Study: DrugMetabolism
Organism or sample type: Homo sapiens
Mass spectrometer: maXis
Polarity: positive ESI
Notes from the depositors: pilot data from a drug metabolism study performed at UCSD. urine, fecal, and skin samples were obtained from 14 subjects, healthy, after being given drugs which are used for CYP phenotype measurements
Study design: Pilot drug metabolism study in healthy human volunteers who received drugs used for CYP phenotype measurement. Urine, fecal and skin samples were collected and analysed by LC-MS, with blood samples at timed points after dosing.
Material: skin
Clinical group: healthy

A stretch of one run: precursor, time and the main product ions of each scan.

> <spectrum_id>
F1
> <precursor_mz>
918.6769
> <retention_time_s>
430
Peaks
244.165 | 100 / 117.087 | 93 / 273.189 | 86 / 302.205 | 86 / 186.123 | 78 /
331.230 | 78 / 853.586 | 78 / 679.464 | 72 / 175.129 | 70 / 233.173 | 55 /
215.145 | 53 / 389.252 | 53 / 795.544 | 53 / 157.116 | 51 / 563.374 | 51 /
737.495 | 49 / 447.305 | 47 / 101.092 | 46 / 621.422 | 37 / 331.735 | 34 /
911.628 | 34 / 917.126 | 34 / 505.334 | 32 / 264.178 | 32 / 796.547 | 32 /
99.073 | 29 / 360.749 | 29 / 854.590 | 28 / 622.425 | 26 / 738.511 | 26 /
115.072 | 25 / 187.124 | 22 / 206.136 | 21 / 619.406 | 21 / 270.710 | 21 /
506.335 | 21
END

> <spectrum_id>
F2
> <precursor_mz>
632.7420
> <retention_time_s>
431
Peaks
629.099 | 100 / 629.429 | 56 / 629.764 | 38 / 350.307 | 25 / 337.108 | 8 /
351.308 | 7 / 481.234 | 7 / 630.087 | 6 / 117.084 | 5 / 368.311 | 5 /
203.086 | 5 / 307.272 | 5 / 241.793 | 5 / 415.753 | 5 / 505.341 | 4 /
628.772 | 4 / 357.226 | 4 / 563.367 | 4 / 163.074 | 4 / 387.723 | 4 /
583.206 | 4
END

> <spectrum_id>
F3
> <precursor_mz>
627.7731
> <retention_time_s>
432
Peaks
624.037 | 100 / 213.120 | 67 / 625.496 | 64 / 625.023 | 53 / 247.827 | 50 /
195.143 | 49 / 193.774 | 48 / 445.275 | 41 / 137.104 | 39 / 233.110 | 37 /
320.674 | 37 / 108.080 | 36 / 467.315 | 36 / 232.114 | 31 / 562.177 | 31 /
580.380 | 27 / 109.029 | 27 / 117.092 | 25 / 621.416 | 25 / 311.146 | 25 /
350.296 | 25 / 183.079 | 24 / 186.122 | 24 / 213.779 | 23 / 291.217 | 23 /
621.764 | 23 / 349.182 | 23 / 599.304 | 23 / 174.067 | 22 / 389.256 | 22 /
445.784 | 22 / 155.075 | 21 / 351.315 | 21 / 446.260 | 21 / 505.333 | 21 /
99.075 | 20
END

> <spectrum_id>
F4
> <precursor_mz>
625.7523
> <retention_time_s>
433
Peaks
622.028 | 100 / 623.032 | 80 / 624.034 | 14 / 540.006 | 8
END

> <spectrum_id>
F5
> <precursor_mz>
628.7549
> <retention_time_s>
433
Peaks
628.758 | 100 / 621.409 | 10 / 284.290 | 9 / 117.087 | 9 / 193.774 | 9 /
337.100 | 9 / 389.249 | 8 / 87.038 | 8 / 155.074 | 8 / 380.238 | 7 /
352.322 | 7 / 388.721 | 7 / 483.348 | 7 / 355.279 | 6 / 397.194 | 6 /
118.087 | 6 / 358.184 | 6 / 468.316 | 6 / 319.178 | 6 / 214.119 | 6 /
357.206 | 6 / 626.523 | 6 / 166.132 | 5 / 175.088 | 5 / 176.102 | 5 /
233.187 | 5 / 311.177 | 5 / 373.031 | 5 / 377.767 | 5 / 404.148 | 5 /
597.319 | 5 / 598.336 | 5 / 137.102 | 5 / 194.768 | 5 / 505.324 | 5
END

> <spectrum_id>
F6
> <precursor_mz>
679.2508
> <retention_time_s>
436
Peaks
365.136 | 100 / 337.106 | 38 / 366.140 | 22 / 338.107 | 7 / 367.145 | 5
END

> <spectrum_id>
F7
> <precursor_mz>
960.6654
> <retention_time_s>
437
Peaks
960.665 | 100 / 958.194 | 22 / 621.437 | 10 / 958.685 | 8 / 852.571 | 8 /
112.015 | 7 / 259.126 | 7 / 957.671 | 7 / 186.127 | 7 / 331.208 | 6 /
215.152 | 6 / 544.383 | 6 / 225.018 | 6 / 320.236 | 6 / 677.451 | 6 /
160.975 | 5 / 308.071 | 5 / 542.362 | 5 / 650.934 | 5 / 808.953 | 5 /
408.310 | 5 / 524.282 | 5 / 878.542 | 5 / 957.023 | 5 / 261.706 | 5 /
313.066 | 5 / 438.284 | 5 / 835.581 | 5 / 882.399 | 5 / 157.095 | 5 /
958.785 | 5 / 680.454 | 4 / 783.851 | 4 / 958.833 | 4 / 291.215 | 4 /
447.286 | 4
END

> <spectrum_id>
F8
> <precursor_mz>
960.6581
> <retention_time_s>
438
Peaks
960.661 | 100 / 679.457 | 7 / 186.125 | 7 / 958.194 | 7 / 957.164 | 6 /
737.507 | 5 / 958.657 | 5 / 958.703 | 5 / 602.523 | 5 / 322.216 | 4 /
361.982 | 4 / 503.323 | 4 / 756.518 | 4 / 639.409 | 4 / 272.262 | 4 /
956.568 | 4 / 336.132 | 4 / 519.196 | 4 / 528.055 | 4 / 564.378 | 4 /
957.789 | 4 / 147.103 | 3 / 157.116 | 3 / 277.038 | 3 / 116.075 | 3 /
287.182 | 3 / 97.096 | 3 / 418.070 | 3 / 719.164 | 3 / 796.542 | 3 /
957.670 | 3 / 185.110 | 3 / 545.028 | 3 / 548.884 | 3 / 561.356 | 3 /
739.512 | 3
END

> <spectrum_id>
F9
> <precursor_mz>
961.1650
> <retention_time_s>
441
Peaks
961.166 | 100 / 958.182 | 11 / 959.180 | 9 / 959.663 | 9 / 958.680 | 9 /
738.509 | 4 / 737.491 | 4 / 359.038 | 4 / 679.460 | 3 / 563.378 | 3 /
429.102 | 3 / 345.228 | 3 / 447.293 | 3 / 923.448 | 3 / 223.056 | 3 /
244.165 | 2 / 239.096 | 2 / 282.043 | 2 / 310.810 | 2 / 659.469 | 2 /
864.487 | 2 / 514.230 | 2 / 165.042 | 2 / 358.133 | 2 / 371.224 | 2 /
209.012 | 2 / 285.011 | 2 / 157.119 | 2 / 218.193 | 2 / 227.102 | 2 /
505.331 | 2 / 538.093 | 2 / 701.488 | 2 / 853.558 | 2 / 292.219 | 2 /
347.174 | 2
END

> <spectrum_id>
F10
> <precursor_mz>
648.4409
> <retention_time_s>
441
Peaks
337.104 | 100 / 648.442 | 34 / 338.107 | 16
END

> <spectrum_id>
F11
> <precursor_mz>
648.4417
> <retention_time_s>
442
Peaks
337.104 | 100 / 648.444 | 55 / 338.109 | 10
END

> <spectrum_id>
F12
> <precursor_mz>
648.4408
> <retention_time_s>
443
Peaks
337.105 | 100 / 648.440 | 47 / 338.109 | 11 / 117.087 | 6 / 215.141 | 4
END

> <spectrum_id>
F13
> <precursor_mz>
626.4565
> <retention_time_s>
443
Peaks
623.033 | 100 / 624.039 | 32 / 117.086 | 16 / 175.130 | 13 / 622.031 | 8 /
541.008 | 6 / 137.102 | 6 / 108.082 | 6 / 291.213 | 5 / 87.039 | 5 /
166.123 | 4 / 353.963 | 4 / 245.939 | 4
END

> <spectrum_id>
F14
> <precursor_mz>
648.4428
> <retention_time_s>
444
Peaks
337.105 | 100 / 648.442 | 76 / 338.104 | 15 / 389.256 | 5
END

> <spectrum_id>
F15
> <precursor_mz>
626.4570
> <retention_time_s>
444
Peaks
623.031 | 100 / 117.088 | 27 / 624.034 | 24 / 108.082 | 11 / 99.077 | 9 /
233.173 | 8 / 622.029 | 8 / 175.130 | 7 / 541.013 | 6 / 157.119 | 5 /
166.128 | 5 / 87.040 | 4
END

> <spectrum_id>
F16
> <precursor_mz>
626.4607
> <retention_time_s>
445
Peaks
623.033 | 100 / 624.036 | 36 / 108.083 | 18 / 175.129 | 11 / 137.102 | 10 /
541.010 | 8 / 233.172 | 7 / 289.947 | 6 / 247.928 | 6 / 117.090 | 6 /
622.025 | 5 / 87.038 | 5 / 229.920 | 5 / 115.070 | 5 / 245.937 | 4 /
248.923 | 4
END

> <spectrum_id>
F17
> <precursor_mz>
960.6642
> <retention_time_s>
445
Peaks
960.662 | 100 / 958.161 | 3 / 958.681 | 3 / 795.529 | 3 / 621.411 | 2 /
958.746 | 2 / 300.911 | 2 / 271.144 | 2 / 505.344 | 2 / 796.552 | 2 /
679.447 | 1 / 922.628 | 1 / 603.403 | 1 / 447.813 | 1 / 564.376 | 1 /
447.292 | 1 / 217.107 | 1 / 462.343 | 1 / 503.316 | 1 / 737.461 | 1 /
157.121 | 1 / 853.591 | 1 / 117.088 | 1 / 206.137 | 1 / 620.429 | 1 /
957.710 | 1 / 267.122 | 1 / 291.158 | 1 / 487.315 | 1 / 563.413 | 1 /
933.902 | 1 / 945.065 | 1 / 954.165 | 1 / 449.264 | 1 / 507.221 | 1 /
618.684 | 1
END

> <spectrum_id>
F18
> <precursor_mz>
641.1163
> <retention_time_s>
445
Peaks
267.174 | 100 / 247.829 | 81 / 81.026 | 51 / 302.204 | 49 / 302.707 | 48 /
175.131 | 45 / 331.214 | 43 / 228.812 | 41 / 99.075 | 39 / 447.298 | 39 /
467.302 | 37 / 244.165 | 37 / 525.345 | 36 / 563.381 | 36 / 438.288 | 31 /
505.332 | 30 / 409.268 | 29 / 351.725 | 28 / 248.162 | 28 / 380.249 | 25 /
389.242 | 23 / 371.240 | 22 / 273.176 | 22 / 410.277 | 22 / 496.830 | 22 /
612.430 | 22 / 305.869 | 21 / 553.368 | 21 / 313.203 | 21 / 409.766 | 20 /
108.082 | 19 / 206.143 | 18 / 545.366 | 18 / 467.811 | 18 / 87.039 | 18 /
117.085 | 17
END

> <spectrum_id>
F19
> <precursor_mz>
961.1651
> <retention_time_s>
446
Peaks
961.166 | 100 / 958.183 | 4 / 679.450 | 3 / 958.685 | 3 / 337.105 | 2 /
959.663 | 2 / 563.378 | 2 / 959.186 | 2 / 565.383 | 1 / 912.632 | 1 /
505.353 | 1 / 99.074 | 1 / 186.123 | 1 / 957.041 | 1 / 795.539 | 1 /
866.180 | 1 / 387.008 | 1 / 291.712 | 1 / 853.439 | 1 / 534.880 | 1 /
682.988 | 1 / 826.346 | 1 / 796.556 | 1 / 954.601 | 1 / 256.164 | 1 /
302.902 | 1 / 433.191 | 1 / 271.146 | 1 / 369.197 | 1 / 740.106 | 1 /
793.514 | 1 / 925.076 | 1 / 945.650 | 1 / 950.643 | 1 / 361.247 | 1 /
388.232 | 1
END

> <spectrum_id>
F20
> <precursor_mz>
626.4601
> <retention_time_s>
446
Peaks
623.032 | 100 / 624.034 | 27 / 175.131 | 18 / 117.084 | 16 / 541.013 | 10 /
233.172 | 10 / 622.029 | 9 / 108.083 | 9 / 99.073 | 4 / 248.920 | 4 /
291.224 | 4 / 540.012 | 4
END

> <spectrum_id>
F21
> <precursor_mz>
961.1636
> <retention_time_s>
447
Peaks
961.165 | 100 / 958.174 | 3 / 505.340 | 3 / 958.679 | 3 / 737.510 | 3 /
957.722 | 2 / 621.417 | 1 / 887.788 | 1 / 311.213 | 1 / 390.265 | 1 /
679.457 | 1 / 959.181 | 1 / 413.032 | 1 / 474.306 | 1 / 175.132 | 1 /
404.027 | 1 / 939.301 | 1 / 748.354 | 1 / 949.111 | 1 / 168.088 | 1 /
421.224 | 1 / 871.206 | 1 / 793.593 | 1 / 895.133 | 1 / 920.307 | 1 /
99.113 | 1 / 178.948 | 1 / 763.646 | 1 / 937.861 | 1 / 940.156 | 1 /
956.829 | 1 / 894.117 | 1 / 296.098 | 1 / 563.375 | 1 / 610.927 | 1 /
619.415 | 1
END

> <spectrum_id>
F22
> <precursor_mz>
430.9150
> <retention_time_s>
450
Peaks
226.950 | 100 / 158.959 | 20 / 90.971 | 20
END

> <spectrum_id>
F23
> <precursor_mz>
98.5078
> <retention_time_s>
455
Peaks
86.999 | 100 / 96.006 | 71 / 90.942 | 15 / 97.006 | 9 / 87.998 | 6 /
86.012 | 6
END

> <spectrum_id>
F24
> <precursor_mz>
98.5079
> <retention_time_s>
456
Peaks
86.999 | 100 / 96.004 | 61 / 86.000 | 11 / 83.991 | 8 / 95.008 | 8 /
95.971 | 7 / 87.997 | 6
END

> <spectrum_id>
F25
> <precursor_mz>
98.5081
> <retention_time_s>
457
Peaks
96.005 | 100 / 87.000 | 57 / 90.943 | 24 / 78.088 | 12 / 97.006 | 9 /
87.999 | 8 / 86.003 | 8 / 74.933 | 7 / 86.915 | 5
END

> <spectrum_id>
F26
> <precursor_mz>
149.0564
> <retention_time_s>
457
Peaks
149.057 | 100 / 105.031 | 30 / 131.971 | 13 / 132.102 | 9 / 129.975 | 9 /
122.960 | 7 / 130.999 | 7 / 121.965 | 6
END
